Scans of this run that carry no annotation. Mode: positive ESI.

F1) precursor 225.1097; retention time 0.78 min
{"data": [[91.0526, 17], [97.9669, 19], [114.9333, 24], [123.0795, 24], [123.1156, 16], [124.0483, 13], [125.0939, 17], [135.0754, 17], [137.0954, 17], [141.9587, 13], [143.0171, 13], [145.0474, 18], [147.0296, 19], [148.0511, 16], [150.0316, 19], [162.0543, 16], [165.0928, 12], [165.1260, 14], [170.0571, 12], [174.9661, 17], [183.0948, 16], [185.0313, 13], [187.0326, 12], [192.0393, 12], [195.9790, 16], [197.0854, 19], [207.1066, 16], [207.1409, 16], [208.1407, 18], [209.1614, 13], [211.0275, 22], [216.0768, 14], [217.0715, 13], [223.0049, 19], [223.0910, 15], [225.1072, 100]]}

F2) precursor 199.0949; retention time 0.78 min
{"data": [[107.0857, 19], [107.9495, 20], [113.1076, 16], [113.9655, 22], [114.0611, 19], [119.0923, 25], [123.0384, 23], [127.0413, 27], [129.0217, 16], [130.0127, 17], [130.0444, 18], [132.0522, 29], [136.0708, 19], [137.0279, 22], [139.0742, 19], [146.0381, 24], [153.0517, 24], [153.0910, 18], [154.1210, 22], [155.0715, 16], [158.9638, 26], [163.1139, 16], [166.0367, 22], [168.0702, 24], [173.0961, 24], [176.0169, 23], [178.0405, 32], [180.0889, 18], [181.0213, 23], [181.0860, 24], [183.1029, 24], [185.0152, 22], [188.0727, 21], [189.0609, 18], [190.0819, 22], [199.0934, 100]]}

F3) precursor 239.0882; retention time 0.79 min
{"data": [[99.0066, 18], [105.9490, 24], [109.0720, 25], [109.1010, 24], [111.0764, 19], [119.0858, 20], [120.0815, 19], [121.0661, 22], [121.1033, 24], [125.0956, 20], [133.0864, 41], [141.0529, 40], [152.0768, 18], [154.9637, 26], [157.0496, 18], [160.9830, 19], [163.0733, 20], [166.0598, 21], [167.0604, 19], [169.0191, 22], [171.0333, 17], [180.0009, 34], [180.0703, 20], [181.0469, 26], [181.0801, 18], [181.9131, 24], [190.2327, 28], [193.0537, 26], [195.1005, 18], [197.0771, 26], [198.9683, 19], [203.1120, 40], [222.0500, 21], [222.1418, 21], [229.9097, 17], [239.0880, 100]]}

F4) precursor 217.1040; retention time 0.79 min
{"data": [[101.0287, 13], [109.0678, 19], [115.0740, 13], [122.0481, 19], [137.0465, 11], [138.9991, 15], [141.0930, 16], [154.9860, 9], [155.1048, 12], [157.0795, 12], [158.9237, 15], [159.0767, 17], [167.0630, 5], [170.0519, 5], [171.0619, 13], [173.0804, 8], [180.0729, 15], [181.0877, 13], [183.1019, 22], [185.0450, 17], [186.0442, 17], [189.0090, 14], [191.1304, 6], [192.9819, 13], [198.0915, 14], [198.1530, 19], [199.0552, 4], [200.0887, 10], [201.0940, 13], [205.0688, 18], [205.1913, 6], [211.0044, 9], [212.0772, 11], [214.0214, 7], [217.1066, 100]]}

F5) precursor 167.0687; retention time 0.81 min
{"data": [[84.9585, 15], [86.0616, 19], [96.9385, 16], [99.0423, 13], [102.9723, 18], [103.0550, 16], [107.0837, 13], [111.0785, 13], [114.9716, 14], [118.0251, 21], [120.0794, 35], [121.0792, 14], [121.1033, 35], [121.9690, 16], [122.0700, 18], [125.0978, 24], [126.0223, 19], [126.9435, 16], [131.0530, 12], [131.0826, 13], [134.0353, 14], [139.0742, 13], [139.1117, 17], [139.9830, 18], [141.0553, 21], [144.0014, 14], [144.9901, 16], [148.0656, 22], [149.0622, 21], [149.0907, 13], [150.0876, 15], [151.1015, 22], [153.0295, 17], [156.0571, 18], [165.0749, 18], [167.0677, 100]]}

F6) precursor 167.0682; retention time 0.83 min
{"data": [[87.0437, 54], [92.0227, 54], [100.0777, 42], [101.0266, 59], [109.0322, 62], [115.9692, 61], [120.0810, 59], [121.0813, 43], [121.0988, 50], [121.9689, 47], [122.0656, 42], [123.0758, 53], [123.1177, 41], [124.0438, 60], [125.0333, 52], [125.9843, 74], [134.0260, 53], [134.0490, 71], [135.0291, 60], [135.0554, 56], [136.0266, 57], [137.0348, 57], [137.0604, 56], [139.0777, 64], [141.0528, 39], [142.9814, 100], [143.9966, 35], [144.9661, 51], [149.0580, 48], [149.0955, 51], [149.1367, 46], [149.9682, 44], [150.0388, 53], [150.1046, 61], [150.9168, 42], [154.9899, 45]]}

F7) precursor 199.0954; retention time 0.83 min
{"data": [[95.0335, 17], [99.0442, 15], [101.0626, 14], [107.0877, 24], [111.0428, 13], [111.0807, 18], [121.0660, 14], [123.0828, 12], [125.0555, 17], [135.0835, 15], [136.0336, 17], [139.0717, 16], [139.1139, 11], [140.0441, 11], [141.0492, 12], [142.0652, 21], [153.0924, 18], [156.9897, 12], [157.0794, 15], [157.9602, 15], [158.9629, 18], [174.9949, 21], [176.9716, 12], [177.0470, 12], [181.0211, 12], [181.0452, 15], [181.0893, 30], [181.1228, 11], [182.0846, 12], [182.1168, 13], [183.1071, 20], [183.1324, 13], [187.0678, 12], [199.0944, 100]]}

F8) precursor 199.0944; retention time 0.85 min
{"data": [[95.0477, 17], [99.0451, 24], [109.0656, 20], [123.0780, 16], [137.0216, 21], [138.0583, 15], [139.0764, 24], [141.0560, 26], [143.0717, 18], [144.0316, 22], [153.0515, 19], [153.0892, 23], [155.0732, 25], [155.1047, 17], [157.0509, 20], [158.0901, 17], [159.0113, 20], [159.0690, 25], [160.0509, 26], [163.0704, 21], [164.0775, 20], [173.0149, 21], [174.9843, 21], [175.0606, 20], [176.0642, 21], [177.9793, 19], [178.0456, 19], [180.9943, 22], [181.0478, 20], [181.0857, 23], [181.1196, 26], [182.1168, 19], [183.0677, 30], [183.1035, 34], [191.0258, 17], [199.0922, 100]]}

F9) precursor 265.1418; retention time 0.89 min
{"data": [[85.0648, 14], [97.0990, 15], [111.0449, 15], [115.0760, 14], [119.0857, 13], [127.0779, 13], [135.0776, 18], [139.9782, 14], [143.1054, 16], [151.1098, 12], [151.9909, 13], [153.0540, 14], [165.0876, 15], [167.1143, 17], [174.0887, 14], [174.9923, 13], [186.0549, 14], [187.0787, 16], [190.0489, 15], [191.0698, 14], [199.0382, 14], [209.1182, 16], [214.1143, 13], [217.0831, 18], [222.0528, 15], [223.0315, 13], [229.1186, 12], [231.1351, 12], [239.0890, 15], [241.0132, 14], [243.0080, 14], [243.0658, 16], [248.0264, 15], [248.1172, 13], [253.0676, 19], [265.1394, 100]]}

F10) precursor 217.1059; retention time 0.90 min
{"data": [[109.1007, 33], [111.0837, 27], [123.0428, 17], [125.1000, 19], [127.0757, 21], [137.0255, 20], [137.0581, 16], [138.8725, 16], [153.0934, 21], [155.0354, 17], [156.0719, 20], [156.1166, 16], [158.0852, 16], [159.1004, 20], [160.1038, 16], [164.0725, 16], [165.0544, 22], [168.9724, 17], [173.0826, 37], [176.0564, 18], [177.0523, 21], [178.9966, 17], [181.0559, 21], [181.0841, 17], [181.1218, 37], [182.1115, 18], [183.0983, 24], [185.0827, 18], [187.0775, 21], [193.0674, 17], [198.0718, 16], [199.0972, 21], [199.1280, 16], [200.1055, 18], [201.1151, 35], [217.1042, 100]]}

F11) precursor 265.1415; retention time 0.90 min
{"data": [[97.0618, 15], [99.0402, 19], [101.0946, 25], [109.1031, 20], [123.0802, 17], [129.0578, 25], [130.0489, 22], [143.1050, 15], [145.1002, 18], [149.1003, 16], [163.0774, 25], [169.0862, 23], [181.0827, 18], [183.0949, 38], [186.0875, 23], [193.0923, 22], [194.0659, 22], [200.0408, 20], [207.0293, 22], [207.0994, 16], [207.2209, 20], [209.1161, 17], [217.0726, 20], [219.0884, 15], [222.0647, 19], [226.0194, 21], [232.0882, 21], [240.9916, 19], [241.0533, 17], [243.0546, 17], [244.0909, 21], [248.1010, 22], [249.1148, 19], [249.1495, 25], [253.0645, 24], [265.1422, 100]]}

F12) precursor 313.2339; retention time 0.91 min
{"data": [[105.0301, 27], [115.0419, 18], [115.0718, 16], [130.0829, 17], [133.0852, 16], [137.0907, 16], [141.0930, 15], [143.0949, 16], [153.0934, 14], [155.0379, 18], [159.1192, 20], [167.0715, 22], [172.0670, 26], [172.9522, 18], [180.0821, 33], [183.0975, 51], [184.0988, 17], [189.1292, 18], [205.0573, 15], [205.0886, 19], [225.0491, 19], [229.0964, 15], [233.0644, 22], [233.0948, 17], [236.0636, 18], [255.1180, 18], [267.1649, 20], [271.0295, 16], [271.2619, 23], [273.0330, 31], [284.0818, 20], [293.1739, 15], [294.1448, 21], [294.2232, 15], [311.1491, 20], [313.2347, 100]]}

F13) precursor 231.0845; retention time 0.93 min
{"data": [[84.0556, 10], [98.0928, 11], [101.0566, 11], [121.0813, 9], [130.0829, 11], [131.0507, 9], [138.0864, 8], [143.0717, 15], [153.0958, 9], [159.0590, 18], [165.0620, 9], [165.0901, 9], [166.0546, 10], [167.0751, 15], [168.0563, 14], [169.0888, 10], [171.0670, 9], [171.0982, 10], [172.0944, 10], [173.1039, 8], [176.0669, 13], [179.1096, 13], [181.0559, 11], [189.1128, 9], [189.1784, 9], [195.0393, 11], [195.1142, 12], [197.1216, 16], [207.0893, 11], [209.0451, 10], [212.1408, 9], [213.1125, 13], [215.1425, 11], [219.0295, 10], [228.8978, 8], [231.0837, 100]]}

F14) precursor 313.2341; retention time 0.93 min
{"data": [[93.0727, 18], [97.0970, 22], [99.0789, 17], [103.0469, 32], [115.0761, 19], [116.0720, 27], [127.0757, 21], [129.0216, 24], [139.0788, 20], [141.1284, 24], [143.1094, 26], [155.0696, 22], [161.0990, 23], [167.0758, 20], [169.0474, 22], [169.0835, 19], [181.0535, 20], [182.0927, 36], [183.1013, 64], [185.0881, 20], [187.0977, 18], [189.0463, 23], [199.0944, 23], [200.0324, 17], [209.1256, 19], [211.1603, 19], [214.0475, 31], [229.0796, 24], [229.1054, 21], [243.1054, 22], [258.0766, 21], [271.1834, 21], [273.1381, 19], [274.0128, 19], [289.0660, 19], [313.2355, 100]]}

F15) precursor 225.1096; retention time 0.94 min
{"data": [[81.0722, 18], [84.0885, 15], [95.0490, 16], [97.0618, 17], [99.0798, 21], [103.0409, 16], [107.0847, 14], [109.1061, 19], [113.0568, 15], [123.0817, 28], [124.0859, 21], [126.0424, 17], [131.0962, 15], [139.0530, 16], [141.9586, 16], [143.1074, 16], [144.9589, 14], [147.0802, 17], [149.1392, 22], [161.1293, 20], [167.0732, 18], [168.1053, 17], [173.1353, 19], [182.9926, 16], [183.1028, 17], [191.0342, 18], [191.1441, 22], [195.0088, 18], [197.0072, 15], [201.0403, 16], [202.9306, 16], [207.0636, 14], [207.0979, 16], [208.1435, 20], [209.1510, 21], [225.1121, 100]]}

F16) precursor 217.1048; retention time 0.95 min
{"data": [[87.0455, 10], [95.0868, 13], [97.0657, 9], [101.0546, 8], [111.0796, 12], [123.0825, 10], [125.0933, 9], [127.0779, 7], [135.0800, 10], [137.0907, 11], [141.0836, 6], [144.0770, 7], [145.0499, 12], [152.0399, 8], [153.0445, 11], [154.0962, 6], [155.1073, 7], [160.0761, 9], [163.1083, 9], [171.0072, 9], [171.1217, 14], [173.0874, 10], [174.1045, 10], [181.0426, 8], [181.0835, 9], [184.1022, 7], [186.0740, 10], [196.0902, 11], [198.1446, 9], [199.0604, 8], [199.0998, 10], [200.1277, 7], [200.1434, 11], [201.1150, 8], [202.9816, 8], [217.1043, 100]]}

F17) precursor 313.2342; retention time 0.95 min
{"data": [[101.9399, 14], [114.0886, 12], [127.1138, 12], [141.0906, 9], [149.0591, 12], [153.0534, 24], [157.0769, 11], [159.1017, 10], [165.1336, 17], [167.1015, 11], [173.1405, 13], [177.0338, 12], [180.0569, 17], [180.0882, 17], [181.0961, 12], [182.0820, 10], [183.0962, 48], [193.1559, 11], [195.1004, 10], [199.0779, 10], [205.0830, 10], [207.1409, 13], [209.1117, 9], [212.1727, 13], [229.0002, 12], [250.9941, 10], [251.1422, 11], [253.0393, 14], [255.0673, 15], [256.1289, 10], [260.1055, 13], [267.0642, 10], [273.0560, 10], [295.0116, 11], [311.2474, 14], [313.2347, 100]]}

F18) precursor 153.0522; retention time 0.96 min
{"data": [[79.0153, 21], [93.0324, 28], [93.0659, 21], [95.0471, 18], [95.0839, 24], [107.0466, 18], [109.0283, 20], [111.0798, 19], [113.0568, 13], [124.0815, 8], [124.9911, 17], [128.0187, 20], [134.0583, 15], [134.9829, 20], [135.0407, 16], [135.1031, 15], [137.0255, 18], [137.1023, 16], [139.1585, 10], [141.0434, 18], [142.0510, 20], [151.0268, 17], [153.0554, 100]]}

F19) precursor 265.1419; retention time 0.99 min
{"data": [[85.0594, 20], [94.0612, 14], [95.0801, 14], [99.0304, 16], [99.0439, 16], [126.9704, 13], [128.0413, 13], [136.0731, 15], [143.0433, 13], [146.0598, 14], [147.1116, 18], [149.0915, 13], [154.0914, 13], [157.0297, 14], [167.1004, 14], [170.0753, 14], [181.0668, 13], [184.0754, 14], [185.0828, 15], [194.0938, 16], [199.0104, 14], [201.0452, 14], [205.0717, 13], [210.9900, 14], [211.0304, 16], [215.0377, 18], [219.2092, 13], [220.0872, 15], [224.0955, 13], [231.0995, 13], [233.0646, 17], [237.0269, 18], [243.0981, 15], [249.0421, 16], [261.0266, 14], [265.1387, 100]]}

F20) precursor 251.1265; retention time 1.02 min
{"data": [[91.0508, 15], [108.0446, 16], [123.0826, 34], [126.9525, 15], [127.1139, 18], [132.0907, 14], [134.0952, 20], [136.0662, 16], [138.0539, 14], [140.0771, 22], [143.0195, 20], [144.9758, 14], [146.0358, 21], [152.0719, 22], [153.0025, 19], [155.0876, 21], [160.0687, 16], [162.9896, 16], [165.0750, 17], [169.0631, 16], [170.0831, 20], [175.1055, 17], [180.0917, 21], [187.0653, 23], [193.0952, 16], [193.9886, 14], [194.0717, 19], [206.0266, 14], [206.0580, 15], [207.1210, 17], [209.9892, 16], [216.0886, 17], [229.0093, 13], [234.1099, 17], [234.1494, 15], [251.1276, 100]]}

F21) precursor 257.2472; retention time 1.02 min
{"data": [[93.0689, 25], [95.0452, 31], [95.0855, 76], [102.0906, 25], [107.0837, 29], [109.1023, 36], [111.1142, 32], [115.9651, 29], [117.0939, 26], [141.0919, 36], [141.1120, 27], [151.0855, 42], [153.0591, 26], [155.0331, 27], [157.1219, 28], [161.0209, 25], [178.0777, 37], [183.0653, 28], [192.0634, 31], [193.0676, 45], [194.1243, 30], [197.1134, 25], [199.0771, 33], [199.0947, 30], [208.0863, 30], [209.0855, 25], [216.0213, 25], [223.0674, 26], [232.0369, 28], [237.1066, 32], [238.1148, 28], [239.1350, 53], [239.1599, 26], [241.1709, 27], [245.0580, 30], [257.2502, 100]]}

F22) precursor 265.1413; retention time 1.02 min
{"data": [[103.1398, 32], [119.0837, 29], [123.0839, 30], [151.1086, 30], [152.0719, 27], [159.1168, 24], [163.0531, 33], [163.0776, 23], [163.0947, 26], [167.1016, 25], [171.1218, 33], [179.0633, 32], [180.0890, 57], [181.0811, 37], [186.0904, 26], [188.0891, 26], [189.0583, 28], [194.0938, 26], [195.0089, 26], [195.0367, 26], [198.1475, 28], [201.0940, 27], [203.0412, 25], [204.0424, 26], [209.1180, 40], [220.9671, 30], [221.1563, 38], [223.0436, 29], [224.0810, 26], [229.0545, 35], [238.0258, 25], [245.2355, 27], [248.1143, 23], [249.1018, 27], [249.1445, 45], [265.1392, 100]]}

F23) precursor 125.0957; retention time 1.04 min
{"data": [[81.0715, 15], [84.0812, 22], [84.9608, 28], [96.0538, 12], [106.0227, 28], [106.9911, 18], [107.0549, 26], [107.0837, 24], [116.0550, 13], [125.0954, 100]]}

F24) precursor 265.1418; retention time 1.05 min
{"data": [[83.0453, 17], [83.0888, 15], [99.0423, 17], [122.0744, 15], [125.1401, 15], [137.0256, 19], [145.0979, 14], [147.1165, 18], [151.1466, 15], [152.9336, 18], [155.0306, 14], [155.0727, 15], [161.0915, 25], [179.0833, 16], [180.0943, 14], [181.0534, 16], [190.0669, 15], [198.0747, 23], [200.0860, 22], [201.1224, 14], [205.0689, 19], [205.1326, 18], [207.0982, 23], [209.1200, 15], [212.0975, 17], [215.0960, 18], [221.0853, 19], [223.0554, 14], [225.1040, 16], [236.0790, 14], [243.0423, 16], [246.0455, 14], [248.0235, 14], [249.1111, 18], [253.1090, 14], [265.1421, 100]]}

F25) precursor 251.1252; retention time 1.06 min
{"data": [[84.0903, 10], [104.0584, 11], [107.0857, 14], [109.0408, 10], [109.0657, 23], [119.0836, 12], [125.0911, 11], [137.0232, 12], [144.1104, 9], [145.0642, 14], [147.0440, 12], [147.0609, 13], [151.0707, 10], [160.0459, 11], [164.1107, 14], [165.0544, 10], [167.0475, 10], [171.0852, 10], [186.1065, 9], [193.0785, 10], [198.1194, 11], [200.1393, 11], [207.0579, 11], [207.1408, 10], [209.1261, 17], [210.0408, 9], [215.1746, 10], [218.0567, 10], [227.1027, 12], [233.0297, 13], [233.0735, 13], [233.1009, 10], [233.1513, 13], [234.1158, 12], [235.1275, 32], [251.1276, 100]]}

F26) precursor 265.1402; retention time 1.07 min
{"data": [[106.0493, 22], [107.0692, 27], [114.0228, 24], [116.0763, 23], [121.1076, 32], [125.0555, 21], [127.0761, 28], [143.1026, 35], [150.1387, 26], [153.0467, 44], [154.0814, 33], [158.9913, 24], [161.0990, 27], [166.0956, 25], [173.0149, 27], [173.0960, 25], [177.1290, 25], [183.1007, 22], [187.0678, 28], [193.0812, 21], [207.0350, 22], [207.1351, 22], [209.0969, 31], [218.0597, 22], [221.0644, 26], [223.0927, 26], [225.1117, 23], [229.0753, 22], [241.0163, 25], [241.0564, 30], [247.0630, 22], [247.1318, 21], [248.1128, 22], [249.1090, 25], [249.1508, 21], [265.1393, 100]]}

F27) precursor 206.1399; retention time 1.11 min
{"data": [[76.0742, 26], [77.0780, 28], [101.0166, 23], [101.0605, 37], [107.0465, 29], [109.1009, 23], [119.0857, 23], [121.0659, 37], [123.0758, 24], [125.0953, 25], [131.9899, 29], [137.0161, 24], [137.0953, 56], [141.0835, 22], [147.0644, 30], [151.0731, 22], [152.1134, 28], [161.0636, 33], [164.9675, 27], [170.1165, 25], [171.0591, 31], [171.1059, 50], [173.0959, 30], [174.0702, 33], [176.0844, 30], [177.0681, 35], [184.0724, 31], [187.0895, 23], [188.0697, 23], [188.1297, 29], [189.1373, 25], [194.1185, 24], [194.9892, 25], [201.0881, 31], [201.2065, 28], [206.1373, 100]]}

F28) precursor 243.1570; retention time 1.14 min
{"data": [[95.0490, 47], [99.0778, 45], [107.0857, 42], [113.0314, 44], [121.0638, 41], [125.0422, 43], [127.0734, 42], [130.9823, 44], [151.0804, 49], [153.0892, 49], [156.1414, 45], [163.1214, 48], [164.0775, 41], [168.0338, 52], [171.0852, 60], [179.1057, 43], [181.0495, 53], [181.0866, 76], [181.1228, 44], [183.0979, 54], [187.0297, 46], [189.1283, 48], [190.0708, 49], [198.1361, 54], [199.0670, 49], [199.0986, 46], [199.1252, 46], [202.8739, 45], [207.1358, 100], [211.0736, 48], [213.1438, 44], [215.0287, 42], [222.0972, 39], [225.0699, 41], [236.1582, 61], [243.1541, 54]]}

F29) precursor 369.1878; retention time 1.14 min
{"data": [[125.0977, 12], [141.0599, 12], [179.0658, 10], [181.0826, 13], [183.0570, 18], [183.0994, 100], [184.1049, 11], [187.0243, 12], [189.0662, 10], [196.0345, 11], [197.0769, 11], [206.0463, 12], [208.9933, 10], [209.0770, 35], [211.0957, 22], [212.0799, 13], [213.1136, 13], [219.0354, 11], [220.9668, 12], [221.0555, 11], [221.0851, 13], [225.0401, 11], [230.0693, 10], [233.1736, 10], [237.0726, 11], [242.1255, 13], [243.0607, 14], [245.0889, 10], [263.1313, 10], [264.1416, 11], [273.0957, 15], [289.1491, 11], [296.0470, 11], [303.1806, 10], [329.0927, 11], [367.1165, 12]]}

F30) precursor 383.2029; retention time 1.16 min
{"data": [[143.1050, 28], [162.9843, 28], [163.0504, 39], [171.0722, 40], [178.0032, 30], [183.0994, 94], [184.0982, 29], [186.0685, 32], [192.0659, 33], [193.0260, 32], [195.0615, 28], [197.0518, 30], [197.1244, 35], [199.0959, 30], [203.0551, 53], [213.1167, 30], [221.0792, 75], [221.1206, 33], [223.0937, 100], [225.1087, 83], [229.0843, 30], [235.0871, 34], [251.0885, 30], [261.0714, 29], [269.1247, 30], [277.1249, 36], [290.9993, 29], [293.0921, 29], [297.1530, 47], [308.0707, 41], [322.1010, 35], [331.2130, 32], [342.1455, 34], [365.3175, 32], [367.1323, 32], [381.2960, 39]]}

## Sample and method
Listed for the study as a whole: Homo sapiens, environmental samples
Instrument: maXis
Preparation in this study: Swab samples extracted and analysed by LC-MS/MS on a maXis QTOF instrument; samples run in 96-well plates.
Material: house wall surface
Dataset: Amazon skin and environmental samples
Accession: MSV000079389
